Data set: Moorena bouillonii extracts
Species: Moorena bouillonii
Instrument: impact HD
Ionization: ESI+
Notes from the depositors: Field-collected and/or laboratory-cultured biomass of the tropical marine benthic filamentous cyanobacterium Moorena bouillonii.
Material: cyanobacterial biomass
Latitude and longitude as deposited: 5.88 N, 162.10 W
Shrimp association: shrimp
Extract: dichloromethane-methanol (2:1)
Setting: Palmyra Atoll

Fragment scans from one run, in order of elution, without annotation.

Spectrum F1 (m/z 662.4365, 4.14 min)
n,m/z,Relative intensity
1,210.132,81
2,253.091,52
3,262.128,250
4,263.131,38
5,308.172,56
6,362.186,229
7,363.189,44
8,380.197,54
9,408.230,211
10,409.233,52
11,489.290,94
12,535.333,93
13,616.393,86
14,662.436,999

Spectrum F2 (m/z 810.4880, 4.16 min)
n,m/z,Relative intensity
1,128.081,228
2,156.079,729
3,182.097,377
4,213.142,265
5,355.156,131
6,467.269,193
7,495.264,543
8,496.268,171
9,580.319,398
10,598.329,169
11,683.384,343
12,684.388,144
13,707.423,172
14,810.487,999

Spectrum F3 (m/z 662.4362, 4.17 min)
n,m/z,Relative intensity
1,210.132,88
2,253.090,55
3,262.128,273
4,263.131,40
5,308.172,57
6,362.186,249
7,363.189,51
8,380.197,58
9,408.229,228
10,409.233,54
11,489.290,98
12,535.333,94
13,616.394,87
14,662.436,999

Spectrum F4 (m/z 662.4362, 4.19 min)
n,m/z,Relative intensity
1,210.132,81
2,253.091,50
3,262.128,242
4,263.131,36
5,308.173,59
6,362.186,227
7,363.190,46
8,380.197,51
9,408.230,203
10,409.233,49
11,489.290,94
12,535.333,91
13,616.393,85
14,662.436,999

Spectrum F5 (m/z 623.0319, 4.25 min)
n,m/z,Relative intensity
1,289.931,52
2,331.944,90
3,351.951,59
4,393.964,172
5,413.971,114
6,415.968,105
7,455.982,161
8,457.979,49
9,475.990,175
10,477.985,304
11,540.005,818
12,541.007,89
13,558.016,275
14,623.032,999

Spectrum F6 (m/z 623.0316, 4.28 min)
n,m/z,Relative intensity
1,289.931,49
2,331.944,92
3,351.951,67
4,393.964,164
5,413.971,112
6,415.965,109
7,455.982,160
8,457.979,50
9,475.990,187
10,477.985,306
11,540.004,823
12,541.005,90
13,558.015,277
14,623.032,999

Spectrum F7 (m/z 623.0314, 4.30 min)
n,m/z,Relative intensity
1,289.931,51
2,331.943,88
3,351.951,64
4,393.963,172
5,413.970,112
6,415.966,95
7,455.983,159
8,457.978,52
9,475.990,179
10,477.985,330
11,540.004,856
12,541.006,96
13,558.014,282
14,623.031,999

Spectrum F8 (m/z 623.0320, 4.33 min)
n,m/z,Relative intensity
1,289.931,50
2,331.944,88
3,351.951,61
4,393.964,178
5,413.970,108
6,415.967,107
7,455.983,166
8,457.980,49
9,475.990,174
10,477.985,313
11,540.003,850
12,541.006,95
13,558.015,270
14,623.031,999

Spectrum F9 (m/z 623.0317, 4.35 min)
n,m/z,Relative intensity
1,289.931,57
2,331.944,116
3,351.951,84
4,353.946,52
5,393.964,199
6,413.970,137
7,415.967,122
8,455.984,168
9,475.990,205
10,477.986,347
11,540.004,892
12,541.007,105
13,558.016,306
14,623.032,999

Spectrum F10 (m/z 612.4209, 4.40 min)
n,m/z,Relative intensity
1,84.997,183
2,100.083,330
3,156.116,281
4,157.063,249
5,185.061,374
6,312.169,999
7,313.174,188
8,531.238,267
9,532.242,150
10,559.233,223
11,591.265,246
12,592.265,262
13,609.272,861
14,610.272,590

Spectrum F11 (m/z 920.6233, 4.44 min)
n,m/z,Relative intensity
1,220.152,107
2,250.128,109
3,363.221,124
4,377.232,100
5,419.282,777
6,420.289,226
7,476.305,246
8,532.369,999
9,533.373,428
10,548.365,261
11,562.347,189
12,634.400,112
13,650.399,525
14,651.400,194

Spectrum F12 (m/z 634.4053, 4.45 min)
n,m/z,Relative intensity
1,156.115,37
2,210.131,228
3,211.136,39
4,225.057,407
5,226.061,37
6,232.116,130
7,250.126,41
8,352.164,474
9,353.170,112
10,479.270,289
11,480.272,60
12,537.223,66
13,581.217,32
14,634.403,999

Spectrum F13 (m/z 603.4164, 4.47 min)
n,m/z,Relative intensity
1,100.083,120
2,156.116,999
3,157.119,133
4,169.028,32
5,210.131,659
6,211.134,59
7,251.077,62
8,289.165,58
9,301.237,85
10,303.164,78
11,396.195,86
12,478.241,152
13,479.244,47
14,496.254,63

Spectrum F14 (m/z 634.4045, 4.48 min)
n,m/z,Relative intensity
1,124.997,30
2,156.116,41
3,210.131,255
4,225.057,486
5,226.059,43
6,232.115,91
7,352.164,526
8,353.168,62
9,479.269,289
10,480.274,79
11,537.228,48
12,538.228,30
13,581.217,33
14,634.403,999

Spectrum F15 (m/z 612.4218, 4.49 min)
n,m/z,Relative intensity
1,84.997,411
2,100.083,389
3,156.116,289
4,157.064,340
5,185.061,482
6,284.173,142
7,312.170,999
8,313.174,180
9,531.237,185
10,559.231,145
11,591.258,250
12,592.263,152
13,609.270,553
14,610.273,376

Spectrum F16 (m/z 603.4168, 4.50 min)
n,m/z,Relative intensity
1,100.083,134
2,156.116,999
3,157.118,99
4,210.131,756
5,211.134,96
6,251.078,69
7,289.166,89
8,301.238,99
9,303.163,53
10,378.188,44
11,396.195,96
12,478.239,142
13,479.241,52
14,496.252,67

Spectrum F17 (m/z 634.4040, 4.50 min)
n,m/z,Relative intensity
1,100.083,24
2,124.995,25
3,156.115,52
4,210.131,219
5,211.135,50
6,225.057,440
7,226.061,51
8,232.114,57
9,352.164,487
10,353.169,97
11,479.269,246
12,480.272,74
13,537.231,40
14,634.405,999

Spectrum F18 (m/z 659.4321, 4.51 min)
n,m/z,Relative intensity
1,109.073,999
2,119.059,311
3,135.056,292
4,145.079,208
5,147.057,271
6,149.072,203
7,157.081,228
8,161.075,195
9,169.080,166
10,171.097,175
11,185.113,149
12,197.112,225
13,209.113,155
14,213.111,298

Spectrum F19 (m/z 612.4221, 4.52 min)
n,m/z,Relative intensity
1,84.997,363
2,100.083,329
3,156.116,277
4,157.063,295
5,185.061,458
6,312.169,999
7,313.173,169
8,531.237,136
9,550.255,116
10,559.233,145
11,591.259,225
12,592.262,137
13,609.270,508
14,610.273,410

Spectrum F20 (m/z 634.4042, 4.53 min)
n,m/z,Relative intensity
1,124.994,26
2,156.117,49
3,210.131,211
4,211.135,44
5,225.057,512
6,226.061,47
7,232.115,73
8,352.165,513
9,353.169,92
10,479.268,316
11,480.273,75
12,537.218,23
13,538.227,28
14,634.404,999

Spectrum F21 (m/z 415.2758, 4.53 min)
n,m/z,Relative intensity
1,137.069,26
2,177.102,6
3,193.099,8
4,207.117,36
5,208.125,9
6,217.102,10
7,257.173,21
8,258.174,6
9,273.171,20
10,288.193,112
11,289.197,22
12,413.313,19
13,415.275,999

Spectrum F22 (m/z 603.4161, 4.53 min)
n,m/z,Relative intensity
1,100.083,124
2,151.016,56
3,156.116,999
4,157.119,115
5,176.083,40
6,210.132,736
7,211.133,68
8,251.077,54
9,301.235,68
10,303.164,90
11,396.196,95
12,478.241,159
13,479.244,53
14,496.251,59

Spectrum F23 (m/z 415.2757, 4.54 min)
n,m/z,Relative intensity
1,137.069,13
2,177.106,16
3,179.086,10
4,193.100,12
5,207.118,56
6,208.123,11
7,217.104,17
8,257.172,47
9,258.174,9
10,273.168,14
11,288.193,134
12,289.196,28
13,320.184,11
14,415.275,999

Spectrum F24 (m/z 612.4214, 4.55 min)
n,m/z,Relative intensity
1,84.997,321
2,100.083,327
3,156.116,218
4,157.064,347
5,185.061,438
6,312.170,999
7,313.173,175
8,531.237,194
9,550.255,145
10,559.234,151
11,591.258,287
12,592.263,163
13,609.270,518
14,610.273,469

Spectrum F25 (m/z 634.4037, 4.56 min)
n,m/z,Relative intensity
1,100.083,37
2,124.996,34
3,156.117,58
4,210.132,274
5,225.057,592
6,226.062,34
7,232.115,96
8,352.165,448
9,353.169,112
10,415.272,36
11,479.270,320
12,480.272,101
13,538.238,46
14,634.403,999

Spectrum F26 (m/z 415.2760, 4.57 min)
n,m/z,Relative intensity
1,137.069,12
2,152.094,10
3,177.105,12
4,193.101,11
5,207.117,45
6,217.103,13
7,257.173,42
8,258.178,11
9,273.168,19
10,288.194,134
11,289.198,24
12,320.183,8
13,383.248,7
14,415.275,999

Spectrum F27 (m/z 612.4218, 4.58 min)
n,m/z,Relative intensity
1,84.997,338
2,100.083,296
3,156.115,252
4,157.063,276
5,185.061,465
6,186.065,63
7,284.174,136
8,312.170,999
9,313.172,223
10,415.275,44
11,531.233,63
12,591.256,38
13,609.270,128
14,610.268,75

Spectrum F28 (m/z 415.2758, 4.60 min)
n,m/z,Relative intensity
1,137.070,14
2,152.092,7
3,177.104,12
4,193.101,11
5,207.117,51
6,217.104,15
7,257.173,54
8,258.178,9
9,273.170,18
10,288.194,121
11,289.196,26
12,320.184,10
13,383.248,7
14,415.275,999

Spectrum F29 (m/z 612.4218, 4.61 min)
n,m/z,Relative intensity
1,84.997,317
2,100.083,290
3,103.012,47
4,156.115,254
5,157.063,271
6,185.061,443
7,186.063,50
8,210.131,42
9,284.172,111
10,312.169,999
11,313.173,203
12,415.273,38
13,609.274,67
14,610.271,48

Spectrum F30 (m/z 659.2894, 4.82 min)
n,m/z,Relative intensity
1,210.128,30
2,302.209,18
3,304.178,88
4,359.247,28
5,383.251,144
6,384.249,51
7,404.236,140
8,405.237,29
9,507.344,20
10,531.336,56
11,532.346,20
12,596.171,37
13,656.374,27
14,659.288,999

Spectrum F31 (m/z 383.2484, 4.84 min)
n,m/z,Relative intensity
1,97.073,12
2,256.165,130
3,257.173,18
4,295.182,20
5,313.198,12
6,331.206,26
7,349.205,12
8,352.313,30
9,360.233,19
10,366.326,32
11,383.248,999

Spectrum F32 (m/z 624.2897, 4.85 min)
n,m/z,Relative intensity
1,331.944,14
2,351.951,11
3,393.963,26
4,413.972,17
5,415.966,17
6,455.983,23
7,475.990,26
8,477.986,46
9,540.004,122
10,541.007,15
11,558.014,40
12,622.029,999

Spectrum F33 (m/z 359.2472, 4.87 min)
n,m/z,Relative intensity
1,67.020,16
2,91.025,27
3,93.039,58
4,95.057,16
5,103.027,30
6,105.041,171
7,106.045,20
8,108.060,21
9,122.071,41
10,131.060,49
11,153.106,21
12,215.163,20
13,233.174,30
14,359.246,999

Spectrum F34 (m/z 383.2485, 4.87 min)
n,m/z,Relative intensity
1,120.074,58
2,135.090,48
3,150.040,101
4,256.167,146
5,313.190,53
6,331.208,77
7,352.311,423
8,353.323,80
9,366.331,182
10,383.248,999

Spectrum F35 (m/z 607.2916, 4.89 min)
n,m/z,Relative intensity
1,447.214,13
2,460.221,17
3,461.228,26
4,462.234,11
5,505.222,8
6,506.229,9
7,519.236,11
8,533.252,202
9,534.256,86
10,535.267,141
11,536.271,52
12,578.252,8
13,605.275,10
14,607.291,999

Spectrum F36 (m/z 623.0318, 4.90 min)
n,m/z,Relative intensity
1,289.930,60
2,331.945,85
3,351.952,66
4,393.963,160
5,413.970,93
6,415.966,109
7,455.983,144
8,457.979,47
9,475.990,171
10,477.985,299
11,540.004,787
12,541.007,94
13,558.016,246
14,623.032,999

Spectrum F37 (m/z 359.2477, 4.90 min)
n,m/z,Relative intensity
1,79.021,28
2,95.057,21
3,103.026,53
4,105.042,804
5,106.046,151
6,107.057,28
7,121.074,45
8,122.070,70
9,135.090,23
10,148.053,28
11,247.113,22
12,359.247,999

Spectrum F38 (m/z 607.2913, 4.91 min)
n,m/z,Relative intensity
1,447.214,12
2,460.221,18
3,461.229,20
4,462.233,9
5,506.227,7
6,519.238,9
7,533.253,191
8,534.256,70
9,535.268,125
10,536.272,45
11,537.272,8
12,578.251,7
13,579.295,8
14,607.291,999

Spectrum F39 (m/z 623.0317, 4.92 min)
n,m/z,Relative intensity
1,289.930,57
2,331.944,102
3,351.951,68
4,393.964,179
5,413.971,119
6,415.965,102
7,455.983,163
8,457.981,61
9,475.990,193
10,477.986,308
11,540.003,871
12,541.007,90
13,558.015,270
14,623.032,999

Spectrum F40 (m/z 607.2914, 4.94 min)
n,m/z,Relative intensity
1,447.213,14
2,460.221,23
3,461.228,25
4,462.236,12
5,505.221,9
6,506.229,10
7,519.238,10
8,533.253,221
9,534.256,85
10,535.268,151
11,536.272,54
12,537.274,10
13,578.252,9
14,607.291,999

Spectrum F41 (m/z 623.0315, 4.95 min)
n,m/z,Relative intensity
1,289.931,53
2,331.944,103
3,351.951,67
4,393.964,184
5,413.971,107
6,415.966,116
7,455.983,162
8,457.978,55
9,475.989,178
10,477.985,326
11,540.004,839
12,541.006,92
13,558.015,260
14,623.031,999

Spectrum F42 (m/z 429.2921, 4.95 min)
n,m/z,Relative intensity
1,177.105,14
2,221.134,31
3,231.121,13
4,257.173,40
5,258.180,12
6,273.169,15
7,288.190,17
8,302.211,118
9,303.215,39
10,316.226,11
11,383.245,12
12,427.295,12
13,427.338,18
14,429.292,999

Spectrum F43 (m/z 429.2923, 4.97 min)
n,m/z,Relative intensity
1,177.104,9
2,221.133,58
3,222.137,12
4,231.121,14
5,257.175,43
6,258.181,9
7,273.172,17
8,302.210,106
9,303.215,29
10,316.229,7
11,334.203,9
12,383.247,9
13,427.340,10
14,429.292,999

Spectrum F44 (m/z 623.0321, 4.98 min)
n,m/z,Relative intensity
1,289.931,45
2,331.944,76
3,351.951,62
4,393.964,161
5,413.970,111
6,415.967,100
7,455.983,141
8,457.978,43
9,475.989,157
10,477.986,304
11,540.004,783
12,541.006,86
13,558.015,261
14,623.032,999

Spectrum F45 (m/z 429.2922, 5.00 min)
n,m/z,Relative intensity
1,166.111,7
2,177.104,17
3,193.100,10
4,221.133,48
5,231.120,17
6,257.175,50
7,258.180,11
8,273.169,16
9,302.210,131
10,303.213,33
11,304.216,7
12,334.202,14
13,383.247,13
14,429.292,999

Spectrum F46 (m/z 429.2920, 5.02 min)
n,m/z,Relative intensity
1,177.105,22
2,193.099,16
3,221.133,61
4,222.139,16
5,231.120,18
6,257.174,39
7,261.168,10
8,273.170,13
9,302.209,119
10,303.215,38
11,304.215,12
12,334.202,11
13,383.248,17
14,429.292,999

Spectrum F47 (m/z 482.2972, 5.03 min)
n,m/z,Relative intensity
1,364.313,747
2,365.316,196
3,366.319,33
4,400.291,999
5,401.295,324
6,402.288,321
7,403.293,62
8,446.317,85
9,447.323,23
10,482.297,49

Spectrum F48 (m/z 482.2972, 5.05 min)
n,m/z,Relative intensity
1,364.313,654
2,365.316,153
3,366.320,26
4,400.291,999
5,401.294,303
6,402.289,331
7,403.290,67
8,446.319,81
9,447.319,22
10,482.296,60

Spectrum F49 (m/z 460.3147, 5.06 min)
n,m/z,Relative intensity
1,102.063,83
2,162.091,149
3,364.313,665
4,365.316,158
5,392.309,242
6,393.311,76
7,400.291,999
8,401.294,294
9,402.289,330
10,403.291,64
11,428.287,374
12,429.291,112
13,430.285,113
14,460.315,85

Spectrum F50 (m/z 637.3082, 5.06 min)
n,m/z,Relative intensity
1,225.056,92
2,531.237,135
3,547.229,99
4,549.251,125
5,559.233,73
6,577.304,999
7,578.307,362
8,579.311,95
9,591.262,175
10,592.265,80
11,634.404,165
12,635.284,121
13,635.405,75
14,637.310,428

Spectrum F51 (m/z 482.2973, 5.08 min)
n,m/z,Relative intensity
1,364.313,461
2,365.316,112
3,366.319,14
4,400.291,999
5,401.295,292
6,402.289,337
7,403.292,57
8,446.320,51
9,447.321,11
10,482.297,66

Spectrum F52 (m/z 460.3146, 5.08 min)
n,m/z,Relative intensity
1,102.063,76
2,162.091,141
3,364.312,495
4,365.316,117
5,392.309,165
6,393.315,52
7,400.291,999
8,401.294,290
9,402.289,340
10,403.292,71
11,428.287,385
12,429.290,119
13,430.285,136
14,460.315,59

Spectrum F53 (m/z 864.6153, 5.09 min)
n,m/z,Relative intensity
1,364.314,36
2,400.290,95
3,401.291,20
4,402.290,28
5,403.295,11
6,405.291,999
7,406.295,272
8,407.301,42
9,446.321,85
10,447.322,30
11,482.297,218
12,483.304,63
13,484.297,88
14,485.295,26

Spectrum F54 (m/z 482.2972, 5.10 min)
n,m/z,Relative intensity
1,364.313,423
2,365.318,98
3,366.318,11
4,400.291,999
5,401.295,275
6,402.289,322
7,403.292,55
8,446.318,50
9,447.322,12
10,482.297,52

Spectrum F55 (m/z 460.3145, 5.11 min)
n,m/z,Relative intensity
1,102.062,71
2,162.090,156
3,364.313,552
4,365.316,151
5,392.310,199
6,393.313,65
7,400.291,999
8,401.296,280
9,402.290,365
10,403.295,50
11,428.287,366
12,429.290,154
13,430.286,136
14,460.316,53

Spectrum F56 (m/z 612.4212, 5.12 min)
n,m/z,Relative intensity
1,84.997,309
2,100.083,303
3,156.116,417
4,157.063,382
5,185.061,559
6,210.131,315
7,312.170,999
8,313.173,152
9,534.249,116
10,535.259,644
11,536.262,183
12,537.269,147
13,609.297,997
14,610.300,308

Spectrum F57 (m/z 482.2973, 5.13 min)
n,m/z,Relative intensity
1,364.314,462
2,365.316,129
3,366.320,14
4,400.291,999
5,401.294,297
6,402.289,344
7,403.292,65
8,446.318,55
9,447.323,14
10,482.298,56

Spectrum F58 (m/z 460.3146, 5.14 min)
n,m/z,Relative intensity
1,102.062,78
2,162.090,156
3,364.313,520
4,365.317,133
5,392.309,183
6,393.313,49
7,400.291,999
8,401.294,299
9,402.289,382
10,403.291,64
11,428.286,445
12,429.289,140
13,430.284,149
14,460.316,62

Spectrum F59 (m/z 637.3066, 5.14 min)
n,m/z,Relative intensity
1,225.057,269
2,352.164,199
3,531.238,373
4,532.241,149
5,549.248,252
6,559.235,281
7,577.306,991
8,578.305,370
9,591.259,652
10,592.266,185
11,634.403,438
12,635.282,175
13,635.409,239
14,637.307,999

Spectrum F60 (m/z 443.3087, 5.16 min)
n,m/z,Relative intensity
1,81.039,51
2,135.091,48
3,161.109,36
4,207.116,74
5,221.136,43
6,316.225,234
7,317.235,46
8,364.314,105
9,441.345,40
10,443.308,999

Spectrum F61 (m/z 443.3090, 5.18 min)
n,m/z,Relative intensity
1,149.022,25
2,179.084,27
3,207.119,37
4,285.207,29
5,316.226,122
6,317.230,73
7,348.219,21
8,359.022,34
9,364.312,28
10,441.279,32
11,441.320,36
12,443.308,999

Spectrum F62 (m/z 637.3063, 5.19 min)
n,m/z,Relative intensity
1,225.058,208
2,352.166,175
3,479.269,148
4,531.233,194
5,549.253,193
6,559.231,125
7,577.302,999
8,578.306,448
9,579.311,117
10,591.259,301
11,592.262,149
12,634.405,331
13,635.411,133
14,637.307,744

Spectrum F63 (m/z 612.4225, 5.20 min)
n,m/z,Relative intensity
1,84.997,300
2,100.083,239
3,156.115,429
4,157.065,100
5,185.061,468
6,210.131,476
7,211.136,50
8,284.172,142
9,312.168,999
10,313.175,174
11,362.188,125
12,535.252,70
13,579.253,58
14,609.334,73

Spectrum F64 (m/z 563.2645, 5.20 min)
n,m/z,Relative intensity
1,142.917,41
2,476.216,31
3,489.224,28
4,520.247,63
5,535.270,164
6,536.270,104
7,548.245,60
8,560.128,32
9,561.129,25
10,561.254,35
11,563.263,999

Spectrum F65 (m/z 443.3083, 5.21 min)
n,m/z,Relative intensity
1,137.107,9
2,164.905,10
3,205.137,15
4,207.116,27
5,221.138,13
6,231.116,10
7,285.211,20
8,316.225,149
9,317.228,39
10,348.217,11
11,441.350,50
12,443.308,999

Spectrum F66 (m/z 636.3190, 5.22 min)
n,m/z,Relative intensity
1,210.132,59
2,225.058,99
3,352.164,67
4,476.242,50
5,479.268,64
6,531.237,47
7,549.252,61
8,577.305,999
9,578.306,324
10,579.309,77
11,591.261,85
12,592.268,41
13,634.406,170
14,636.317,514

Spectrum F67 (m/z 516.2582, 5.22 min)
n,m/z,Relative intensity
1,362.294,19
2,398.275,538
3,399.281,147
4,400.275,143
5,401.274,19
6,434.255,999
7,435.256,306
8,436.251,635
9,437.251,79
10,438.252,91
11,480.280,99
12,481.282,19
13,482.277,15
14,516.258,58

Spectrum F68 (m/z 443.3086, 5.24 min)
n,m/z,Relative intensity
1,119.059,13
2,148.074,18
3,179.083,18
4,205.140,25
5,207.118,39
6,208.119,12
7,285.203,29
8,301.203,18
9,316.227,132
10,317.233,35
11,318.240,15
12,359.027,14
13,441.348,98
14,443.307,999

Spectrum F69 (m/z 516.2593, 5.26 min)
n,m/z,Relative intensity
1,398.273,493
2,399.279,192
3,400.271,156
4,401.278,27
5,434.252,999
6,435.255,256
7,436.250,660
8,437.253,122
9,438.250,74
10,480.286,69
11,516.254,94

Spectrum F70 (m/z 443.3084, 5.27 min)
n,m/z,Relative intensity
1,207.117,37
2,285.201,18
3,299.051,17
4,316.227,136
5,317.223,26
6,441.352,224
7,443.308,999

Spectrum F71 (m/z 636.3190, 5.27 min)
n,m/z,Relative intensity
1,210.132,183
2,225.056,420
3,232.118,77
4,352.164,316
5,353.171,98
6,476.238,41
7,479.272,230
8,480.275,43
9,562.276,47
10,577.304,999
11,578.306,447
12,579.309,136
13,634.403,858
14,636.320,611

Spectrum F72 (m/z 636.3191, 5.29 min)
n,m/z,Relative intensity
1,210.131,180
2,225.058,441
3,226.058,32
4,232.114,45
5,352.165,328
6,353.167,38
7,476.237,60
8,479.273,153
9,480.276,33
10,577.305,999
11,578.307,421
12,579.311,60
13,634.403,527
14,636.319,519

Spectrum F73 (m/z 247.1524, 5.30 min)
n,m/z,Relative intensity
1,124.061,999
2,125.066,91
3,148.064,300
4,165.093,171
5,189.092,52

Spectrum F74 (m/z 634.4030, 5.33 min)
n,m/z,Relative intensity
1,156.116,87
2,210.133,239
3,225.057,732
4,226.062,54
5,232.115,91
6,352.163,650
7,353.166,170
8,479.272,379
9,480.273,92
10,575.271,60
11,577.306,517
12,578.308,186
13,579.313,46
14,634.403,999

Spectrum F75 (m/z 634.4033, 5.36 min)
n,m/z,Relative intensity
1,124.995,46
2,210.132,216
3,211.134,74
4,225.057,603
5,226.060,53
6,232.117,48
7,352.164,494
8,353.170,87
9,479.268,218
10,480.268,75
11,559.268,85
12,577.303,83
13,619.294,49
14,634.401,999

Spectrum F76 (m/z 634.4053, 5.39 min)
n,m/z,Relative intensity
1,210.131,123
2,225.057,390
3,352.164,339
4,479.270,239
5,480.273,79
6,549.289,85
7,559.268,999
8,560.270,188
9,575.261,85
10,576.271,69
11,587.264,185
12,619.292,633
13,620.294,183
14,634.405,611

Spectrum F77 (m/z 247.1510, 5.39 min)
n,m/z,Relative intensity
1,107.032,41
2,124.060,999
3,148.064,283
4,149.066,68
5,165.092,121

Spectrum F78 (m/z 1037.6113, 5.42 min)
n,m/z,Relative intensity
1,460.229,32
2,461.232,33
3,482.213,39
4,500.224,96
5,501.225,27
6,561.293,18
7,600.277,39
8,727.377,25
9,854.481,30
10,991.601,90
11,992.607,52
12,996.586,41
13,997.586,25
14,1037.607,999

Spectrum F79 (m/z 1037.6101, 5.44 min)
n,m/z,Relative intensity
1,460.230,29
2,461.231,25
3,482.213,58
4,500.223,93
5,501.226,30
6,600.276,22
7,727.383,25
8,854.482,20
9,991.609,70
10,992.602,38
11,996.584,31
12,997.590,24
13,1009.616,18
14,1037.610,999

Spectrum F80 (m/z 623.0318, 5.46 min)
n,m/z,Relative intensity
1,289.931,55
2,331.944,93
3,351.951,60
4,393.964,165
5,413.971,104
6,415.966,108
7,455.983,140
8,457.978,43
9,475.990,154
10,477.986,306
11,540.003,816
12,541.006,89
13,558.015,253
14,623.032,999

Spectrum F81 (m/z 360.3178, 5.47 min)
n,m/z,Relative intensity
1,67.020,48
2,103.025,54
3,105.042,999
4,106.045,75
5,122.071,256
6,256.250,90
7,360.319,243

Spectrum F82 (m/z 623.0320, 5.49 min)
n,m/z,Relative intensity
1,289.931,53
2,331.943,92
3,351.952,67
4,393.964,174
5,413.971,100
6,415.966,108
7,455.982,148
8,457.980,43
9,475.990,164
10,477.985,299
11,540.004,769
12,541.007,88
13,558.015,256
14,623.032,999

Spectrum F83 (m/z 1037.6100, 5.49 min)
n,m/z,Relative intensity
1,460.226,29
2,461.232,25
3,482.209,42
4,500.221,102
5,501.229,22
6,600.281,23
7,659.286,43
8,660.289,32
9,727.378,27
10,854.490,22
11,991.604,84
12,992.610,45
13,996.586,37
14,1037.611,999

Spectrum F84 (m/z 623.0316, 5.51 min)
n,m/z,Relative intensity
1,289.930,49
2,331.944,88
3,351.952,62
4,393.963,165
5,413.971,104
6,415.966,119
7,455.983,149
8,457.978,50
9,475.990,191
10,477.985,331
11,540.004,861
12,541.007,92
13,558.014,261
14,623.031,999

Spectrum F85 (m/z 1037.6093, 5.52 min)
n,m/z,Relative intensity
1,210.133,59
2,460.226,26
3,482.211,43
4,500.222,66
5,501.224,28
6,659.281,135
7,660.285,50
8,727.381,33
9,854.478,35
10,991.604,85
11,992.610,33
12,996.585,68
13,997.607,36
14,1037.610,999

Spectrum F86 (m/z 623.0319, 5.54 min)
n,m/z,Relative intensity
1,289.931,70
2,331.944,121
3,351.952,89
4,393.963,231
5,413.970,147
6,415.967,125
7,455.983,172
8,457.978,73
9,475.990,237
10,477.986,370
11,540.004,941
12,541.008,111
13,558.015,308
14,623.031,999

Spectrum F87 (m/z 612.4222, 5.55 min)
n,m/z,Relative intensity
1,84.997,200
2,100.083,482
3,103.011,77
4,156.115,281
5,157.064,245
6,185.060,371
7,210.133,133
8,223.048,94
9,284.994,123
10,312.170,999
11,313.175,140
12,355.067,92
13,362.187,158
14,489.294,84

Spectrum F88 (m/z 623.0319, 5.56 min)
n,m/z,Relative intensity
1,289.932,49
2,331.944,100
3,351.951,65
4,393.963,194
5,413.971,120
6,415.967,121
7,455.983,147
8,457.978,45
9,475.989,187
10,477.986,318
11,540.004,838
12,541.006,99
13,558.015,274
14,623.031,999

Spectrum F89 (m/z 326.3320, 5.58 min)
n,m/z,Relative intensity
1,88.048,12
2,88.081,11
3,95.057,17
4,102.064,17
5,107.059,15
6,158.131,25
7,172.149,21
8,256.249,433
9,257.253,65
10,258.258,17
11,285.265,14
12,326.331,999

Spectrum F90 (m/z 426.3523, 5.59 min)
n,m/z,Relative intensity
1,102.063,42
2,107.058,14
3,130.061,13
4,144.078,34
5,156.077,20
6,162.091,84
7,163.092,17
8,352.313,23
9,366.329,999
10,367.333,245
11,368.334,47
12,394.325,318
13,395.329,106
14,426.352,42

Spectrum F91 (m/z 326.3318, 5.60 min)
n,m/z,Relative intensity
1,88.044,37
2,111.090,26
3,158.129,24
4,256.249,391
5,257.252,48
6,326.332,999
